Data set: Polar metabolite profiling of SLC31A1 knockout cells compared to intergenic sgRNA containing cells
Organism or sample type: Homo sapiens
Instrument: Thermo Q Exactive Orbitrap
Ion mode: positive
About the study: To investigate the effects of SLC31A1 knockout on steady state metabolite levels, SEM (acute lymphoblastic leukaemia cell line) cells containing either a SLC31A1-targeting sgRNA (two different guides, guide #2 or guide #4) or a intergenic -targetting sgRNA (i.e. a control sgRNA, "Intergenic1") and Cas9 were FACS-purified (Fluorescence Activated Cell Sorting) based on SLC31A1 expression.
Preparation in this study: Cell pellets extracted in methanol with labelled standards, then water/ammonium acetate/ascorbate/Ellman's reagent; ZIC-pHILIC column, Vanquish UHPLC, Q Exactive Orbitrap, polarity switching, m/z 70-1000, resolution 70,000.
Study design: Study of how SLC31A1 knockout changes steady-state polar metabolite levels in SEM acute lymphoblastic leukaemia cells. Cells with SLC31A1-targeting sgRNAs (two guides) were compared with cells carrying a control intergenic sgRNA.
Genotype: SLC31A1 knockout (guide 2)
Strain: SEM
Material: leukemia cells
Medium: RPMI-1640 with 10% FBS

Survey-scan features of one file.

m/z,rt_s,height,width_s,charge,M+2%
376.175,104,1.4e6,16,1,-
474.009,105,7.9e6,13,1,12
747.571,105,4.1e6,24,1,-
321.242,105,2.6e6,15,1,-
149.060,106,7.8e8,18,1,-
315.122,106,2.1e8,17,1,2
332.149,106,1.2e8,17,1,3
118.065,106,5.7e7,19,1,-
406.999,106,1.7e6,10,1,-
524.371,106,1.6e6,17,-,-
279.159,106,1.5e6,26,1,-
205.159,107,6.6e6,19,1,-
77.038,107,5.3e6,11,1,-
124.087,107,4.6e6,5,-,-
106.037,107,2.1e6,16,-,-
149.065,108,7.5e6,13,1,48
260.164,108,5.1e6,16,1,-
149.107,108,2.6e6,13,-,-
218.138,108,1.7e6,11,-,-
315.141,108,1.5e6,8,-,-
263.164,108,1.3e6,15,1,-
149.066,110,6.4e6,10,1,56
311.185,110,5.7e6,9,1,-
265.179,110,3.0e6,19,1,-
233.153,110,2.1e6,19,-,-
149.013,110,2.1e6,6,-,-
319.226,110,1.6e6,16,1,-
191.128,110,1.3e6,13,-,-
149.063,111,8.1e6,6,-,-
149.068,111,2.4e6,9,-,-
191.164,111,1.4e6,10,-,-
101.060,111,1.4e6,17,-,-
239.128,112,9.0e6,10,1,-
149.052,112,3.1e6,15,-,-
315.195,112,1.2e6,25,1,-
228.196,113,3.5e6,22,1,-
178.123,113,1.5e6,85,-,-
337.104,114,3.1e6,24,1,-
378.987,115,1.7e6,12,-,-
317.210,115,1.4e6,17,-,-
211.096,116,1.1e7,8,1,-
264.078,116,8.2e6,9,1,38
251.185,116,2.0e6,9,1,-
356.013,118,1.4e6,9,-,-
160.043,119,1.7e7,9,1,4
176.071,119,9.8e6,9,1,-
357.087,119,1.4e6,10,-,-
335.105,120,1.5e7,9,1,-
140.082,120,1.4e6,9,-,-
137.082,120,1.2e6,5,-,-
250.063,121,1.5e6,9,-,-
170.117,121,1.4e6,12,-,-
274.201,121,1.2e6,12,-,-
226.180,126,1.9e7,8,1,-
244.190,126,7.2e6,9,1,-
198.185,126,1.6e6,8,-,-
135.102,128,3.4e6,7,-,-
252.069,128,2.2e6,7,1,-
236.047,128,1.5e6,8,-,-
459.067,129,1.5e7,10,1,7
85.076,130,2.7e6,7,-,-
98.071,130,1.7e6,6,-,-
101.071,130,1.3e6,5,-,-
103.087,130,1.2e6,6,-,-
212.164,133,2.7e6,6,1,-
427.095,134,1.7e6,8,1,-
192.159,135,2.3e7,7,1,-
239.149,135,6.0e6,6,1,5
222.032,135,5.1e6,7,1,32
239.139,135,4.3e6,119,1,-
302.196,135,2.3e6,6,1,-
174.149,135,1.5e6,7,-,-
171.113,136,6.1e6,29,-,-
445.052,136,2.7e6,6,1,9
195.123,142,1.0e7,12,1,-
114.091,143,4.3e6,10,1,-
213.098,143,1.5e6,152,-,-
239.066,144,3.6e6,16,1,-
167.081,147,4.1e6,7,1,-
181.026,149,3.0e6,10,1,-
149.071,150,1.3e6,14,1,13
172.133,152,4.0e6,17,1,-
127.039,155,3.4e6,12,1,-
149.060,156,6.4e6,10,-,-
171.113,157,8.7e6,31,-,-
151.096,157,6.4e6,6,-,-
151.096,161,7.1e6,6,1,-
166.097,163,2.5e6,6,-,-
166.097,170,7.4e6,7,1,-
202.180,172,1.3e6,17,1,-
431.036,174,1.7e6,26,1,9
83.060,176,3.7e6,130,1,-
227.066,176,1.7e6,16,-,-
84.044,178,5.4e6,8,1,-
137.071,178,1.7e6,15,1,-
155.081,179,1.2e7,12,1,-
171.113,179,9.5e6,12,-,-
197.044,179,2.8e6,12,1,-
349.110,179,1.9e6,17,1,-
129.075,180,1.5e6,9,-,-
123.055,181,1.1e7,9,1,-
118.086,181,3.6e6,146,-,-
212.095,183,2.0e7,155,-,-
171.113,183,9.7e6,7,-,-
234.077,183,2.0e6,66,-,-
144.982,186,1.7e6,19,-,-
417.020,187,4.6e6,17,1,8
136.087,188,2.5e6,13,1,-
141.066,190,1.3e6,17,1,-
171.113,191,9.2e6,8,-,-
166.097,191,6.8e6,14,-,-
104.071,192,3.2e6,79,-,-
156.065,193,2.7e6,10,1,-
113.071,195,4.5e6,12,1,-
171.113,199,8.8e6,55,-,-
187.071,200,1.6e6,15,1,-
270.315,200,1.5e6,55,1,-
498.879,201,1.8e6,23,1,25
311.073,206,5.4e6,13,1,2
127.039,207,1.7e7,15,1,-
289.091,207,1.2e7,14,1,2
170.081,207,3.1e6,7,-,-
101.071,209,1.6e7,15,1,-
482.905,211,2.8e6,32,-,-
185.092,212,2.0e7,21,1,1
124.087,213,4.7e6,8,1,-
167.081,213,2.1e6,21,1,-
85.076,213,1.7e6,7,1,-
127.086,215,6.5e6,14,1,-
118.086,215,3.3e6,8,-,-
477.949,216,1.5e7,46,1,17
187.060,216,3.1e6,17,-,-
104.070,216,2.4e6,37,-,-
127.050,216,1.7e6,12,1,-
113.071,217,2.1e7,12,1,-
170.081,217,7.3e6,15,1,-
95.060,217,1.7e6,14,1,-
152.071,217,1.6e6,15,1,-
232.154,219,8.2e6,17,1,-
169.049,219,1.6e6,17,1,-
143.081,220,2.1e6,5,-,-
466.907,222,5.6e6,31,1,21
532.014,223,1.3e6,29,-,-
450.933,224,1.6e7,29,1,-
878.875,224,3.6e6,23,1,36
118.086,224,3.5e6,6,1,-
81.045,224,1.6e6,12,-,-
99.055,226,1.1e7,12,1,-
125.071,227,2.3e6,16,1,-
143.081,228,9.1e6,13,1,-
873.920,229,6.8e6,24,1,33
168.065,229,1.5e6,15,1,-
171.076,231,2.3e6,23,1,-
452.927,231,2.2e6,29,1,-
186.076,234,2.6e6,16,1,-
162.076,235,1.6e6,14,1,-
445.977,236,2.3e8,46,1,13
410.940,237,5.8e6,46,-,-
124.087,237,2.8e6,5,-,-
83.060,239,2.4e6,10,-,-
118.086,242,4.0e6,16,-,-
445.945,243,1.7e6,43,-,-
180.087,244,2.0e6,29,-,-
118.086,246,3.5e6,23,-,-
172.060,246,3.1e6,16,-,-
83.060,246,2.4e6,11,-,-
257.076,247,1.2e7,32,-,-
157.097,248,4.8e6,17,1,-
258.080,252,1.4e6,30,-,-
841.947,253,1.7e6,29,-,-
172.060,258,3.0e6,5,-,-
83.060,258,2.3e6,16,-,-
112.039,258,1.5e6,7,1,-
125.071,261,3.4e6,15,1,-
143.081,262,4.6e7,14,1,-
172.060,262,4.2e6,5,1,-
144.085,262,3.1e6,14,1,-
162.076,262,2.5e6,14,1,-
104.070,262,1.2e6,35,-,-
112.039,263,2.4e6,8,-,-
118.086,271,2.3e6,25,-,-
89.996,274,1.2e6,23,-,-
111.055,274,1.2e6,7,-,-
243.050,275,1.8e6,31,1,-
117.085,277,1.2e7,12,1,-
129.066,277,9.5e6,13,1,1
114.066,277,6.7e6,12,1,-
124.087,282,4.8e6,5,1,-
143.081,284,2.4e6,8,-,-
89.997,285,1.3e6,12,-,-
255.043,289,2.9e6,5,-,-
73.076,289,1.3e6,8,-,-
220.118,293,6.5e6,44,-,-
88.076,293,2.7e6,10,1,-
187.108,293,1.4e6,22,1,-
126.101,294,1.5e6,6,-,-
89.997,294,1.4e6,10,-,-
175.110,300,2.7e6,17,-,-
166.086,301,1.1e7,18,1,-
126.101,301,2.3e6,14,-,-
255.043,301,1.2e6,5,-,-
176.113,303,3.3e7,18,1,1
120.081,303,9.7e6,18,1,-
172.106,303,2.5e6,17,-,-
129.105,304,3.1e7,17,1,-
128.101,304,2.5e6,16,-,-
124.087,304,1.4e6,5,-,-
83.060,305,1.8e6,30,-,-
413.983,311,2.2e6,54,-,-
89.997,311,1.5e6,20,-,-
140.107,312,4.0e6,35,1,-
111.081,312,1.8e6,20,1,-
124.087,313,1.3e6,5,-,-
378.968,315,4.7e6,61,1,10
255.043,316,1.8e6,7,-,-
414.005,317,2.3e8,60,1,8
809.976,317,3.2e7,61,1,23
353.116,323,4.0e6,8,1,3
215.066,323,1.8e6,8,1,-
120.081,324,1.4e6,8,-,-
202.071,326,7.6e6,10,1,-
141.066,326,2.6e6,8,1,-
142.050,326,2.0e6,5,1,-
173.092,327,5.3e7,7,1,-
171.113,327,6.0e6,9,-,-
155.081,327,3.5e6,12,1,-
86.096,328,7.0e6,5,-,-
129.066,328,5.8e6,6,1,-
111.055,329,1.1e7,10,1,-
83.060,330,2.5e6,37,-,-
129.105,330,1.9e6,8,-,-
138.116,331,1.4e6,6,-,-
158.117,332,3.0e7,20,1,-
86.096,332,1.4e7,5,1,-
171.113,332,5.8e6,9,-,-
104.071,332,2.9e6,37,-,-
86.096,335,1.6e7,5,1,-
92.110,335,1.3e7,15,-,-
132.102,336,4.6e7,15,1,-
139.119,336,4.4e7,15,1,-
159.076,336,5.5e6,14,1,-
138.116,336,2.1e6,10,-,-
133.105,337,3.1e6,15,1,-
86.096,338,1.6e7,8,-,-
197.044,338,1.1e7,18,1,-
346.149,339,7.4e6,13,1,3
353.166,339,5.9e6,13,1,2
118.086,341,4.9e6,20,-,-
232.081,344,3.4e6,22,1,-
155.034,344,1.3e6,28,1,11
215.055,345,5.7e7,22,1,1
192.087,345,2.0e7,16,1,1
204.123,347,1.0e7,15,1,1
148.060,347,1.6e6,39,-,-
243.050,349,1.9e6,74,1,-
186.076,349,1.8e6,15,-,-
171.113,351,7.4e6,21,-,-
217.118,352,3.6e6,14,1,-
86.096,354,1.2e7,6,-,-
162.076,354,1.3e6,17,1,-
133.105,356,2.2e6,6,-,-
203.055,358,1.7e6,29,1,-
119.090,360,3.3e6,7,-,-
120.066,360,2.2e6,8,-,-
132.102,361,5.0e7,14,1,1
139.119,361,4.9e7,16,1,-
86.096,361,2.2e7,14,1,-
92.110,361,1.7e7,5,1,-
133.105,361,3.4e6,12,1,-
138.116,361,1.5e6,9,-,-
118.086,364,7.5e7,10,1,1
418.961,364,3.7e6,62,1,-
119.090,365,4.4e6,12,1,-
814.932,369,2.5e6,72,1,-
171.113,373,7.7e6,8,-,-
159.076,374,4.0e6,5,-,-
239.139,374,3.2e6,116,-,-
138.049,375,1.1e7,6,-,-
166.107,379,1.4e6,13,1,-
102.055,380,2.0e7,9,-,-
150.058,380,1.3e7,14,1,5
188.071,380,7.6e6,17,1,-
205.097,380,3.8e6,17,1,-
83.060,380,2.6e6,75,-,-
216.134,380,2.3e6,18,-,-
133.032,381,6.5e6,16,1,5
109.063,381,4.2e6,16,-,-
199.108,381,4.1e6,17,-,-
155.069,381,2.1e6,16,-,-
104.053,381,1.6e6,15,1,6
156.072,382,4.4e7,16,-,-
138.049,382,1.9e7,14,-,-
158.068,382,2.1e6,16,-,-
102.055,383,2.5e7,3,-,-
143.081,383,1.5e6,12,-,-
203.103,384,9.5e6,14,1,-
90.055,385,7.9e6,10,-,-
125.071,385,1.5e6,29,-,-
120.065,389,2.0e7,38,-,-
143.081,389,2.1e6,15,-,-
102.055,390,3.2e7,14,-,-
90.055,390,8.6e6,14,1,-
138.076,391,1.3e6,27,-,-
119.081,394,1.3e6,8,-,-
72.044,394,1.3e6,32,-,-
103.058,395,1.5e6,31,1,-
171.113,396,7.7e6,7,-,-
232.081,396,1.5e6,19,1,-
141.066,398,3.7e7,12,1,-
159.076,398,3.1e7,12,1,1
123.055,398,2.8e6,8,1,-
143.081,401,1.9e6,15,-,-
185.092,403,4.4e6,38,1,-
119.082,406,1.3e6,16,-,-
219.097,410,3.7e6,9,1,-
241.079,410,1.3e6,8,1,-
171.113,411,9.0e6,8,-,-
203.103,412,5.5e6,16,1,-
157.061,413,7.7e6,3,-,-
130.050,413,2.8e6,10,1,-
201.087,414,6.7e6,12,1,1
171.076,414,2.8e6,8,1,-
127.050,414,2.4e6,8,1,-
388.986,414,1.9e6,8,1,8
189.087,414,1.4e6,8,1,-
257.076,414,1.4e6,8,1,-
367.005,416,4.4e6,8,1,7
256.093,416,1.4e6,7,1,-
154.050,416,1.4e6,9,1,-
143.045,416,1.4e6,8,-,-
168.011,416,1.3e6,8,1,-
203.139,416,1.3e6,12,1,-
125.035,416,1.3e6,7,-,-
171.113,417,9.7e6,30,1,-
190.107,417,2.6e6,25,1,-
205.118,417,2.2e6,9,1,-
257.063,417,1.8e6,10,1,-
139.050,418,2.4e7,9,1,1
157.061,418,2.2e7,8,1,1
121.040,418,2.0e6,9,-,-
184.072,419,1.3e6,10,1,-
104.071,420,5.3e6,57,-,-
191.103,421,2.2e6,13,1,-
77.091,425,7.4e6,5,-,-
170.092,427,1.1e7,12,1,-
124.087,427,2.4e6,14,1,-
124.100,430,3.0e7,10,-,-
118.086,430,2.6e7,14,1,-
72.081,430,4.6e6,10,1,-
116.071,430,1.6e6,5,-,-
77.091,433,1.1e7,6,-,-
222.097,433,1.9e6,17,1,-
120.065,435,1.9e7,13,1,1
173.056,438,4.7e6,12,1,-
116.076,440,2.6e6,12,-,-
116.104,440,1.3e6,6,1,-
121.081,441,3.2e6,6,-,-
83.060,441,2.4e6,23,-,-
116.075,442,3.3e6,14,-,-
116.065,442,1.2e6,6,-,-
70.065,443,1.2e7,7,1,-
157.097,443,1.8e6,14,1,-
116.071,445,4.6e8,14,1,-
122.084,445,9.2e7,14,1,-
75.075,445,6.8e6,14,-,-
121.081,445,3.7e6,8,-,-
117.068,445,1.7e6,13,1,-
70.065,446,1.2e7,8,-,-
184.060,447,4.0e6,14,1,-
116.067,447,3.2e6,12,-,-
116.103,448,1.4e6,8,-,-
88.076,449,3.3e6,16,1,-
247.092,453,2.9e6,12,1,-
165.054,453,1.3e6,5,-,-
144.982,455,2.6e6,182,-,-
152.047,455,1.7e6,480,-,-
113.035,455,1.4e6,10,-,-
73.076,455,1.4e6,7,-,-
191.103,455,1.3e6,3,-,-
256.092,456,6.3e6,13,1,2
294.054,456,1.7e6,159,-,-
182.081,458,1.5e7,12,1,-
187.071,458,1.4e7,12,1,-
136.076,458,6.5e6,12,1,-
130.068,458,5.4e6,12,-,-
165.055,458,5.2e6,12,1,-
169.061,458,3.4e6,12,1,-
188.101,458,2.1e6,12,-,-
119.049,458,1.2e6,8,1,-
192.108,460,3.6e7,13,-,-
145.100,460,1.3e7,13,-,-
174.085,460,1.1e7,12,-,-
127.076,460,2.9e6,12,-,-
156.074,460,2.7e6,10,-,-
123.044,460,1.9e6,12,1,-
191.105,460,1.8e6,10,-,-
128.071,460,1.6e6,6,-,-
147.044,460,1.4e6,8,1,-
170.092,461,3.1e6,13,1,-
219.097,461,2.0e6,15,1,-
